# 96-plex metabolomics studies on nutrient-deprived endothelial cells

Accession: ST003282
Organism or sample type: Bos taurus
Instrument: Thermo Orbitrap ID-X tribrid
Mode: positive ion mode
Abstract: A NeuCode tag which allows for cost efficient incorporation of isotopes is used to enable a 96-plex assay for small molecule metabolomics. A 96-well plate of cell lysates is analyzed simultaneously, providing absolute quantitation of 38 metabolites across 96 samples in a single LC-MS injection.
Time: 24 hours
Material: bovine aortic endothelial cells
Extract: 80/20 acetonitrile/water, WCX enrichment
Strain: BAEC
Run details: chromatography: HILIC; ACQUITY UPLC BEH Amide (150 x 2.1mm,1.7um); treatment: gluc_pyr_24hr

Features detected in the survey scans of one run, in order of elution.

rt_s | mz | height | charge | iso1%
1163 | 254.206 | 9.9e4 | - | -
1163 | 261.354 | 1.1e5 | - | -
1164 | 246.332 | 6.7e5 | - | -
1164 | 251.279 | 5.6e5 | - | -
1164 | 245.330 | 1.1e5 | - | -
1165 | 247.345 | 1.2e5 | - | -
1165 | 251.191 | 6.6e5 | - | -
1165 | 256.216 | 4.3e5 | - | -
1165 | 253.200 | 3.5e5 | - | -
1166 | 252.191 | 3.1e5 | - | -
1166 | 251.294 | 1.3e5 | - | -
1167 | 254.313 | 1.6e5 | - | -
1167 | 247.336 | 9.7e4 | - | -
1168 | 248.175 | 1.6e5 | - | -
1169 | 248.190 | 3.4e5 | - | -
1169 | 248.199 | 2.5e5 | - | -
1170 | 247.184 | 2.1e5 | - | -
1170 | 248.193 | 1.6e5 | - | -
1170 | 247.172 | 1.5e5 | - | -
1170 | 247.187 | 1.2e5 | - | -
1170 | 251.257 | 9.0e5 | 1 | 14
1171 | 248.181 | 1.5e5 | - | -
1171 | 248.187 | 1.4e5 | - | -
1171 | 248.178 | 1.0e5 | - | -
1171 | 251.279 | 2.5e5 | - | -
1171 | 258.247 | 1.4e5 | - | -
1171 | 261.345 | 9.7e4 | - | -
1172 | 248.247 | 1.5e5 | - | -
1172 | 248.257 | 1.1e5 | - | -
1173 | 251.294 | 4.3e5 | - | -
1173 | 255.316 | 3.0e5 | - | -
1173 | 244.323 | 1.2e5 | - | -
1173 | 257.232 | 9.2e5 | - | -
1174 | 256.217 | 5.7e5 | - | -
1177 | 251.199 | 4.2e5 | - | -
1178 | 258.227 | 2.8e5 | - | -
1179 | 250.288 | 1.3e5 | - | -
1180 | 254.249 | 1.4e5 | - | -
1180 | 261.357 | 1.1e5 | - | -
1183 | 244.320 | 1.6e5 | - | -
1183 | 256.339 | 1.2e5 | - | -
1184 | 249.276 | 2.9e5 | - | -
1184 | 250.288 | 2.0e5 | - | -
1184 | 255.761 | 1.2e5 | - | -
1185 | 244.323 | 6.3e5 | - | -
1185 | 247.271 | 1.2e5 | - | -
1186 | 256.320 | 1.4e5 | - | -
1187 | 254.307 | 6.0e5 | 1 | 10
1187 | 253.211 | 2.3e5 | - | -
1187 | 250.288 | 2.1e5 | - | -
1187 | 254.248 | 1.9e5 | 1 | 26
1187 | 254.298 | 1.1e5 | - | -
1188 | 250.282 | 3.6e5 | 1 | 14
1188 | 248.183 | 1.4e5 | - | -
1188 | 253.301 | 2.1e5 | - | -
1188 | 258.200 | 1.6e5 | - | -
1188 | 256.227 | 1.5e5 | - | -
1189 | 251.199 | 2.5e5 | - | -
1189 | 253.211 | 2.1e5 | - | -
1189 | 247.272 | 1.2e5 | - | -
1190 | 258.227 | 2.0e5 | - | -
1190 | 254.221 | 1.9e5 | - | -
1190 | 261.283 | 1.7e5 | - | -
1190 | 260.265 | 9.8e4 | - | -
1191 | 254.131 | 6.6e5 | 1 | 23
1191 | 253.292 | 2.6e5 | - | -
1191 | 258.200 | 2.0e5 | - | -
1193 | 251.199 | 2.6e5 | - | -
1193 | 254.221 | 1.7e5 | - | -
1193 | 261.258 | 1.1e5 | - | -
1193 | 251.279 | 1.1e5 | - | -
1194 | 248.240 | 1.2e5 | - | -
1194 | 255.137 | 1.1e5 | - | -
1194 | 255.318 | 4.9e5 | 1 | 24
1194 | 253.292 | 1.9e5 | - | -
1194 | 256.228 | 1.3e5 | - | -
1194 | 255.320 | 1.2e5 | - | -
1195 | 248.184 | 1.2e5 | - | -
1195 | 250.193 | 1.0e5 | - | -
1196 | 250.283 | 1.1e5 | - | -
1196 | 253.211 | 1.1e5 | - | -
1196 | 255.158 | 2.6e5 | - | -
1197 | 248.183 | 1.5e5 | - | -
1197 | 251.205 | 9.7e4 | - | -
1197 | 252.208 | 2.5e5 | - | -
1197 | 254.248 | 1.9e5 | - | -
1197 | 254.215 | 1.3e5 | - | -
1199 | 248.183 | 1.6e5 | - | -
1200 | 252.262 | 1.3e5 | - | -
1200 | 253.211 | 9.7e4 | - | -
1201 | 252.208 | 1.9e5 | - | -
1249 | 230.706 | 3.7e5 | - | -
1249 | 223.197 | 2.0e5 | 2 | 36
1249 | 222.350 | 1.9e5 | - | -
1249 | 226.214 | 1.1e5 | - | -
1249 | 223.235 | 1.1e5 | - | -
1249 | 230.722 | 1.1e5 | - | -
1249 | 229.249 | 1.0e5 | - | -
1249 | 230.310 | 1.0e5 | - | -
1249 | 228.715 | 5.4e5 | 2 | 22
1249 | 224.348 | 5.3e5 | - | -
1249 | 228.694 | 5.3e5 | 2 | 33
1249 | 227.715 | 5.1e5 | 2 | 31
1249 | 229.303 | 4.5e5 | 1 | 16
1249 | 229.721 | 3.3e5 | 2 | 22
1249 | 228.214 | 2.2e5 | 2 | 29
1249 | 222.329 | 1.4e5 | - | -
1249 | 223.200 | 1.1e5 | 2 | 31
1249 | 227.706 | 9.9e4 | - | -
1250 | 223.357 | 1.7e5 | 1 | 12
1250 | 225.270 | 1.6e5 | - | -
1250 | 221.187 | 1.4e5 | - | -
1250 | 228.200 | 1.1e5 | - | -
1250 | 220.689 | 1.1e5 | - | -
1250 | 229.703 | 8.1e5 | 2 | 27
1250 | 229.700 | 4.5e5 | 2 | 49
1250 | 230.229 | 1.7e5 | 2 | 26
1251 | 228.297 | 3.9e5 | 1 | 25
1251 | 229.719 | 3.0e5 | 2 | 14
1251 | 228.278 | 1.9e5 | - | -
1251 | 229.217 | 1.2e5 | - | -
1251 | 229.303 | 4.3e5 | - | -
1251 | 225.713 | 3.4e5 | 2 | 24
1251 | 227.712 | 9.7e4 | - | -
1252 | 227.689 | 3.7e5 | 2 | 35
1252 | 223.238 | 2.5e5 | - | -
1252 | 230.723 | 1.3e5 | - | -
1252 | 224.222 | 1.1e5 | - | -
1252 | 223.342 | 5.8e5 | - | -
1252 | 225.270 | 1.3e5 | - | -
1252 | 229.273 | 1.3e5 | - | -
1252 | 224.199 | 1.1e5 | - | -
1253 | 229.727 | 5.9e5 | 2 | 19
1253 | 227.688 | 3.4e5 | 2 | 33
1254 | 228.694 | 5.7e5 | 2 | 15
1254 | 229.304 | 3.8e5 | - | -
1254 | 228.278 | 2.2e5 | 1 | 18
1254 | 229.273 | 1.1e5 | - | -
1254 | 227.700 | 9.7e4 | - | -
1254 | 229.705 | 4.5e5 | - | -
1254 | 228.297 | 3.8e5 | - | -
1254 | 228.697 | 1.7e5 | 2 | 49
1254 | 230.708 | 1.6e5 | - | -
1254 | 226.254 | 1.2e5 | - | -
1256 | 229.722 | 2.1e5 | 1 | 20
1256 | 223.238 | 2.1e5 | 1 | 24
1257 | 228.297 | 2.5e5 | - | -
1257 | 225.270 | 1.3e5 | - | -
1258 | 229.205 | 1.2e5 | - | -
1258 | 229.211 | 9.9e4 | - | -
1259 | 227.284 | 1.7e5 | 1 | 18
1259 | 227.688 | 1.4e5 | 2 | 37
1259 | 222.227 | 1.0e5 | - | -
1259 | 223.238 | 1.7e5 | - | -
1259 | 229.210 | 9.7e4 | - | -
1260 | 225.229 | 2.2e5 | 1 | 22
1260 | 224.222 | 2.0e5 | - | -
1260 | 224.145 | 1.3e5 | - | -
1261 | 229.703 | 1.7e5 | 2 | 43
1261 | 222.219 | 1.4e5 | - | -
1261 | 226.235 | 1.1e5 | - | -
1261 | 221.215 | 9.8e4 | - | -
1262 | 222.219 | 1.5e5 | 1 | 23
1263 | 224.222 | 2.1e5 | - | -
1263 | 228.245 | 1.5e5 | - | -
1263 | 227.284 | 3.3e5 | - | -
1263 | 222.219 | 1.6e5 | - | -
1264 | 224.279 | 1.1e5 | - | -
1264 | 224.276 | 1.1e5 | 1 | 25
1265 | 229.210 | 1.8e5 | - | -
1266 | 226.191 | 1.1e5 | 1 | 16
1267 | 222.247 | 1.5e5 | - | -
1267 | 223.205 | 1.3e5 | - | -
1268 | 224.222 | 1.4e5 | - | -
1268 | 227.295 | 1.2e5 | - | -
1268 | 222.264 | 1.1e5 | - | -
1268 | 230.213 | 9.8e4 | - | -
1269 | 226.191 | 1.5e5 | - | -
1269 | 223.267 | 1.0e5 | - | -
1269 | 222.251 | 2.0e5 | 1 | 23
1269 | 223.207 | 1.7e5 | - | -
1269 | 224.223 | 1.3e5 | - | -
1270 | 226.272 | 3.5e5 | - | -
1270 | 228.293 | 1.9e5 | - | -
1270 | 228.264 | 1.7e5 | - | -
1270 | 223.205 | 1.8e5 | - | -
1270 | 224.211 | 1.8e5 | 1 | 17
1271 | 227.284 | 7.8e5 | 1 | 9
1271 | 222.247 | 2.3e5 | - | -
1271 | 226.191 | 1.7e5 | - | -
1271 | 229.270 | 1.4e5 | 1 | 17
1272 | 227.284 | 8.5e5 | - | -
1272 | 229.210 | 1.5e5 | - | -
1272 | 225.265 | 1.1e5 | - | -
1272 | 227.295 | 2.0e5 | - | -
1272 | 221.218 | 1.4e5 | 1 | 21
1273 | 226.272 | 3.5e5 | - | -
1273 | 224.211 | 1.5e5 | - | -
1273 | 230.314 | 1.2e5 | - | -
1273 | 222.251 | 1.2e5 | - | -
1274 | 228.293 | 2.6e5 | 1 | 18
1274 | 227.295 | 1.6e5 | - | -
1274 | 227.284 | 7.6e5 | - | -
1274 | 224.145 | 2.4e5 | 1 | 13
1274 | 222.248 | 2.0e5 | - | -
1274 | 223.172 | 1.9e5 | - | -
1275 | 226.272 | 2.6e5 | - | -
1276 | 228.277 | 1.9e5 | - | -
1277 | 222.247 | 1.6e5 | - | -
1277 | 227.284 | 6.1e5 | - | -
1279 | 228.293 | 1.5e5 | - | -
1280 | 222.249 | 2.0e5 | - | -
1280 | 222.255 | 1.5e5 | - | -
1281 | 224.268 | 1.1e5 | - | -
1282 | 224.263 | 1.2e5 | - | -
1283 | 221.245 | 1.0e5 | - | -
1284 | 228.278 | 4.2e5 | 1 | 10
1284 | 222.250 | 2.8e5 | - | -
1284 | 227.284 | 1.2e5 | - | -
1284 | 223.259 | 9.9e4 | - | -
1285 | 223.172 | 3.5e5 | 1 | 13
1285 | 227.246 | 2.1e5 | - | -
1285 | 224.268 | 1.1e5 | - | -
1286 | 222.255 | 2.5e5 | - | -
1286 | 224.262 | 1.8e5 | - | -
1287 | 221.248 | 1.8e5 | - | -
1288 | 223.172 | 3.4e5 | - | -
1288 | 222.255 | 2.4e5 | 1 | 24
1289 | 226.282 | 5.7e5 | - | -
1289 | 221.243 | 1.1e5 | - | -
1289 | 221.248 | 4.1e5 | - | -
1289 | 222.250 | 2.6e5 | - | -
1289 | 230.216 | 1.3e5 | - | -
1290 | 225.278 | 2.6e5 | - | -
1291 | 227.246 | 2.5e5 | - | -
1291 | 222.255 | 2.4e5 | - | -
1291 | 222.269 | 2.1e5 | - | -
1291 | 223.273 | 1.3e5 | - | -
1292 | 225.278 | 3.6e5 | - | -
1292 | 227.278 | 3.1e5 | - | -
1292 | 222.250 | 2.7e5 | - | -
1293 | 227.277 | 3.4e5 | - | -
1293 | 222.255 | 2.6e5 | 1 | 20
1293 | 223.259 | 1.0e5 | - | -
1294 | 221.248 | 6.0e5 | - | -
1294 | 223.273 | 1.9e5 | - | -
1295 | 223.248 | 1.5e5 | - | -
1295 | 227.285 | 1.1e5 | - | -
1296 | 222.250 | 3.1e5 | 1 | 23
1297 | 223.248 | 1.8e5 | - | -
1297 | 227.269 | 1.2e5 | - | -
1297 | 223.259 | 1.2e5 | - | -
1298 | 227.289 | 1.5e5 | - | -
1298 | 226.271 | 1.3e5 | - | -
1298 | 224.258 | 1.3e5 | - | -
1298 | 225.278 | 4.2e5 | - | -
1298 | 227.245 | 3.8e5 | 1 | 13
1298 | 222.255 | 3.5e5 | - | -
1298 | 224.262 | 2.2e5 | - | -
1298 | 227.274 | 1.2e5 | - | -
1299 | 224.268 | 1.8e5 | - | -
1299 | 226.239 | 1.1e5 | - | -
1299 | 227.268 | 1.5e5 | - | -
1300 | 224.249 | 1.8e5 | 1 | 24
1300 | 229.284 | 2.8e5 | 1 | 12
1300 | 228.249 | 9.7e4 | - | -
1301 | 224.258 | 1.1e5 | - | -
1301 | 227.114 | 1.0e5 | - | -
1301 | 222.250 | 4.4e5 | - | -
1301 | 225.268 | 1.0e5 | - | -
1302 | 222.269 | 4.0e5 | - | -
1302 | 224.268 | 1.9e5 | - | -
1302 | 222.256 | 5.1e5 | - | -
1302 | 222.252 | 2.3e5 | - | -
1303 | 221.248 | 8.2e5 | - | -
1303 | 228.278 | 8.2e5 | - | -
1303 | 224.263 | 3.0e5 | 1 | 19
1303 | 223.258 | 1.8e5 | - | -
1303 | 222.237 | 1.1e5 | - | -
1303 | 221.326 | 1.0e5 | - | -
1304 | 221.243 | 2.1e5 | - | -
1304 | 225.278 | 5.9e5 | - | -
1304 | 222.255 | 5.1e5 | - | -
1304 | 224.249 | 2.3e5 | 1 | 27
1305 | 221.248 | 9.1e5 | - | -
1305 | 224.268 | 2.3e5 | - | -
1305 | 229.289 | 1.2e5 | - | -
1305 | 225.269 | 1.0e5 | - | -
1306 | 222.255 | 5.3e5 | - | -
1306 | 224.263 | 2.7e5 | - | -
1306 | 226.271 | 2.3e5 | - | -
1306 | 222.237 | 1.6e5 | - | -
1306 | 226.274 | 1.4e5 | - | -
1306 | 225.248 | 9.6e4 | - | -
1307 | 224.268 | 2.5e5 | - | -
1307 | 227.277 | 6.3e5 | - | -
1307 | 222.250 | 6.0e5 | - | -
1307 | 227.274 | 2.2e5 | - | -
1308 | 227.289 | 2.2e5 | - | -
1308 | 223.259 | 1.7e5 | - | -
1308 | 225.285 | 1.2e5 | - | -
1308 | 222.255 | 4.7e5 | 1 | 23
1308 | 227.261 | 2.4e5 | - | -
1308 | 225.270 | 1.4e5 | - | -
1309 | 222.269 | 5.0e5 | - | -
1309 | 222.264 | 3.7e5 | 1 | 19
1309 | 229.221 | 1.1e5 | - | -
1309 | 222.251 | 4.7e5 | - | -
1309 | 230.216 | 2.2e5 | - | -
1309 | 224.280 | 2.1e5 | - | -
1310 | 227.285 | 3.3e5 | - | -
1310 | 229.301 | 1.8e5 | - | -
1310 | 224.250 | 1.7e5 | - | -
1310 | 226.276 | 1.1e5 | - | -
1311 | 227.286 | 3.7e5 | - | -
1311 | 223.248 | 1.9e5 | - | -
1311 | 226.254 | 1.1e5 | - | -
1311 | 230.224 | 1.0e5 | - | -
1311 | 225.188 | 9.9e4 | - | -
1311 | 227.270 | 1.3e5 | 1 | 22
1311 | 228.291 | 1.1e5 | - | -
1312 | 224.279 | 2.3e5 | - | -
1312 | 225.248 | 1.0e5 | - | -
1312 | 228.296 | 1.3e5 | - | -
1313 | 222.269 | 6.2e5 | - | -
1313 | 222.252 | 5.5e5 | - | -
1313 | 222.256 | 3.3e5 | 1 | 24
1313 | 227.277 | 5.3e5 | - | -
1313 | 223.273 | 4.9e5 | - | -
1313 | 229.286 | 2.0e5 | - | -
1313 | 224.263 | 1.9e5 | - | -
1313 | 228.316 | 1.4e5 | - | -
1314 | 222.251 | 5.7e5 | - | -
1314 | 225.279 | 8.9e5 | - | -
1314 | 221.262 | 6.0e5 | - | -
1314 | 222.264 | 4.9e5 | - | -
1314 | 221.264 | 2.4e5 | - | -
1314 | 224.262 | 2.3e5 | - | -
1314 | 223.260 | 1.0e5 | - | -
1314 | 230.280 | 1.0e5 | - | -
1315 | 227.261 | 2.6e5 | - | -
1316 | 223.264 | 1.3e5 | - | -
1316 | 225.282 | 1.2e5 | - | -
1317 | 227.277 | 2.9e5 | - | -
1317 | 227.307 | 1.1e5 | - | -
1317 | 221.260 | 7.5e5 | - | -
1317 | 227.288 | 3.0e5 | - | -
1317 | 226.273 | 1.7e5 | - | -
1318 | 222.263 | 4.4e5 | - | -
1318 | 221.257 | 1.2e5 | - | -
1318 | 222.251 | 6.6e5 | - | -
1318 | 228.294 | 1.8e5 | - | -
1318 | 229.298 | 1.4e5 | - | -
1319 | 222.270 | 4.6e5 | - | -
1319 | 222.266 | 3.5e5 | - | -
1319 | 227.278 | 1.9e5 | - | -
1319 | 225.285 | 1.5e5 | - | -
1319 | 230.216 | 1.1e5 | - | -
1320 | 224.279 | 2.2e5 | - | -
1320 | 227.261 | 2.0e5 | - | -
1320 | 224.251 | 1.8e5 | - | -
1320 | 229.279 | 1.1e5 | - | -
1320 | 226.267 | 2.8e5 | - | -
1320 | 226.285 | 1.7e5 | - | -
1320 | 226.255 | 1.2e5 | - | -
1321 | 224.276 | 1.4e5 | - | -
1321 | 230.277 | 1.1e5 | - | -
1321 | 229.271 | 2.0e5 | - | -
1321 | 223.172 | 1.1e5 | 1 | 24
1322 | 223.273 | 3.6e5 | - | -
1322 | 226.285 | 1.3e5 | - | -
1322 | 223.250 | 1.2e5 | - | -
1322 | 228.288 | 1.2e5 | - | -
1322 | 229.294 | 1.1e5 | - | -
1322 | 228.291 | 2.7e5 | 1 | 24
1322 | 226.267 | 2.7e5 | - | -
1322 | 225.272 | 2.4e5 | - | -
1322 | 226.254 | 1.3e5 | - | -
1322 | 225.248 | 1.2e5 | - | -
1323 | 222.257 | 1.7e5 | - | -
1323 | 221.245 | 1.6e5 | - | -
1323 | 223.264 | 1.4e5 | - | -
1323 | 223.276 | 1.1e5 | - | -
1323 | 226.276 | 1.7e5 | - | -
1323 | 228.267 | 1.4e5 | - | -
1323 | 223.222 | 1.1e5 | 1 | 21
1324 | 225.270 | 2.7e5 | - | -
1324 | 227.270 | 2.5e5 | - | -
1324 | 226.279 | 2.4e5 | - | -
1324 | 222.323 | 1.9e5 | - | -
1324 | 228.295 | 1.7e5 | - | -
1324 | 221.248 | 7.3e5 | - | -
1324 | 223.264 | 1.4e5 | - | -
1325 | 228.316 | 2.1e5 | - | -
1325 | 230.286 | 1.1e5 | - | -
1326 | 229.271 | 2.1e5 | - | -
1326 | 228.295 | 1.2e5 | - | -
1326 | 230.280 | 1.7e5 | - | -
1326 | 228.283 | 1.6e5 | - | -
1326 | 224.270 | 1.6e5 | - | -
